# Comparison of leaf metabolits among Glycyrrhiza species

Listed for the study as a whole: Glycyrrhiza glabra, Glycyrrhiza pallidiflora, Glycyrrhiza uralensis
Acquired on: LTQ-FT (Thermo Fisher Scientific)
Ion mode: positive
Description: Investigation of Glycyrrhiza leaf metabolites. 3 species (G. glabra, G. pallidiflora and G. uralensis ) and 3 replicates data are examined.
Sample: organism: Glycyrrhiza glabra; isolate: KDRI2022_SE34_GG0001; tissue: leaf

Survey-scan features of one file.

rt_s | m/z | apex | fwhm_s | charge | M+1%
2863 | 547.210 | 2.7e4 | 8 | 1 | 34
2865 | 843.488 | 1.3e5 | 25 | 1 | 42
2865 | 621.284 | 7.4e4 | 41 | - | -
2865 | 531.236 | 4.2e4 | 11 | 1 | 36
2865 | 854.528 | 3.6e4 | 11 | 1 | 54
2865 | 526.280 | 3.5e4 | 8 | 1 | 30
2865 | 747.430 | 2.7e4 | 9 | 1 | 31
2866 | 643.254 | 1.3e5 | 46 | 1 | 43
2866 | 1263.518 | 6.6e4 | 26 | - | -
2866 | 622.265 | 4.3e4 | 39 | 1 | 18
2866 | 843.440 | 3.8e4 | 27 | 1 | 40
2866 | 323.128 | 3.1e4 | 9 | 1 | 21
2866 | 943.393 | 2.9e4 | 12 | 1 | 54
2866 | 643.226 | 2.7e4 | 38 | 1 | 36
2868 | 235.177 | 2.5e4 | 50 | 1 | 19
2871 | 376.038 | 6.1e4 | 11 | 1 | 18
2872 | 621.245 | 1.1e5 | 38 | 1 | 39
2872 | 1264.521 | 5.8e4 | 26 | 1 | 43
2872 | 838.533 | 3.2e4 | 30 | 1 | 41
2872 | 622.288 | 3.2e4 | 8 | - | -
2872 | 1241.434 | 2.5e4 | 23 | 1 | 82
2878 | 498.322 | 4.4e4 | 11 | 1 | 28
2880 | 376.038 | 4.9e4 | 9 | - | -
2880 | 413.291 | 4.4e4 | 14 | 1 | 18
2880 | 1033.568 | 3.4e4 | 14 | 1 | 65
2880 | 413.298 | 3.0e4 | 16 | - | -
2888 | 842.564 | 4.2e4 | 27 | 1 | 38
2888 | 309.998 | 3.0e4 | 19 | - | -
2891 | 847.520 | 1.1e5 | 17 | 1 | 48
2891 | 735.354 | 9.2e4 | 14 | 1 | 54
2891 | 376.038 | 6.0e4 | 19 | 1 | 25
2891 | 757.336 | 3.6e4 | 10 | 1 | 40
2893 | 856.543 | 6.1e4 | 11 | 1 | 43
2893 | 918.590 | 3.9e4 | 11 | 1 | 56
2893 | 861.449 | 3.9e4 | 9 | 1 | 48
2893 | 503.277 | 3.1e4 | 11 | 1 | 33
2893 | 407.186 | 2.9e4 | 8 | 1 | 31
2894 | 861.481 | 4.8e4 | 8 | 1 | 44
2894 | 519.347 | 4.2e4 | 11 | 1 | 28
2894 | 308.001 | 2.9e4 | 5 | 1 | 10
2897 | 451.212 | 2.6e4 | 12 | 1 | 24
2899 | 503.224 | 1.2e5 | 10 | 1 | 35
2899 | 931.537 | 4.7e4 | 7 | 1 | 63
2899 | 308.001 | 3.7e4 | 15 | - | -
2900 | 983.493 | 1.4e5 | 10 | 1 | 71
2900 | 498.269 | 8.2e4 | 10 | 1 | 29
2900 | 498.279 | 6.2e4 | 12 | 1 | 24
2900 | 856.291 | 3.9e4 | 10 | 1 | 36
2900 | 519.197 | 3.4e4 | 13 | 1 | 24
2900 | 983.428 | 2.6e4 | 9 | 1 | 67
2902 | 905.489 | 9.0e4 | 20 | 1 | 52
2902 | 715.432 | 3.1e4 | 13 | 1 | 41
2902 | 481.259 | 2.8e4 | 10 | 1 | 29
2903 | 235.180 | 5.5e4 | 9 | 1 | 12
2907 | 900.533 | 6.4e4 | 18 | 1 | 46
2907 | 473.230 | 4.6e4 | 33 | - | -
2907 | 468.275 | 4.6e4 | 18 | 1 | 30
2907 | 413.303 | 3.6e4 | 5 | 1 | 44
2909 | 376.038 | 6.2e4 | 11 | 1 | 19
2909 | 235.181 | 5.4e4 | 8 | - | -
2913 | 845.456 | 4.0e4 | 14 | 1 | 54
2913 | 840.531 | 3.5e4 | 14 | 1 | 62
2913 | 840.501 | 3.3e4 | 14 | 1 | 55
2914 | 845.487 | 3.3e4 | 14 | 1 | 67
2920 | 376.038 | 5.9e4 | 18 | - | -
2920 | 235.181 | 5.4e4 | 58 | - | -
2923 | 1002.601 | 2.6e4 | 35 | 1 | 58
2925 | 308.001 | 3.6e4 | 18 | - | -
2925 | 1007.557 | 2.6e4 | 42 | - | -
2929 | 415.319 | 2.8e4 | 6 | - | -
2929 | 519.197 | 2.7e4 | 18 | - | -
2929 | 715.432 | 2.7e4 | 12 | 1 | 49
2930 | 503.224 | 7.4e4 | 21 | 1 | 37
2930 | 983.493 | 5.9e4 | 9 | 1 | 59
2930 | 498.269 | 4.9e4 | 14 | 1 | 27
2930 | 498.279 | 4.0e4 | 14 | 1 | 22
2930 | 999.467 | 3.8e4 | 10 | 1 | 65
2932 | 771.505 | 7.5e4 | 14 | 1 | 52
2933 | 609.452 | 4.0e4 | 14 | 1 | 38
2935 | 824.554 | 9.8e4 | 11 | 1 | 45
2935 | 829.492 | 5.3e4 | 11 | 1 | 45
2935 | 829.463 | 4.6e4 | 13 | 1 | 48
2935 | 415.318 | 4.0e4 | 6 | 1 | 23
2935 | 824.538 | 3.1e4 | 11 | 1 | 34
2935 | 742.461 | 2.8e4 | 24 | 1 | 35
2935 | 747.417 | 2.7e4 | 23 | - | -
2935 | 309.999 | 2.6e4 | 9 | - | -
2935 | 824.508 | 2.6e4 | 13 | 1 | 46
2936 | 747.430 | 1.3e5 | 23 | 1 | 30
2936 | 1123.647 | 3.1e4 | 109 | - | -
2936 | 747.393 | 2.9e4 | 24 | 1 | 36
2936 | 742.438 | 2.8e4 | 24 | 1 | 43
2938 | 743.478 | 5.5e4 | 24 | 1 | 20
2938 | 725.448 | 2.8e4 | 23 | - | -
2944 | 413.291 | 7.9e4 | 17 | 1 | 18
2944 | 803.574 | 4.7e4 | 13 | 1 | 54
2944 | 413.299 | 4.5e4 | 17 | - | -
2944 | 803.601 | 4.5e4 | 13 | 1 | 50
2948 | 742.475 | 1.4e5 | 24 | - | -
2948 | 663.260 | 5.0e4 | 24 | 1 | 47
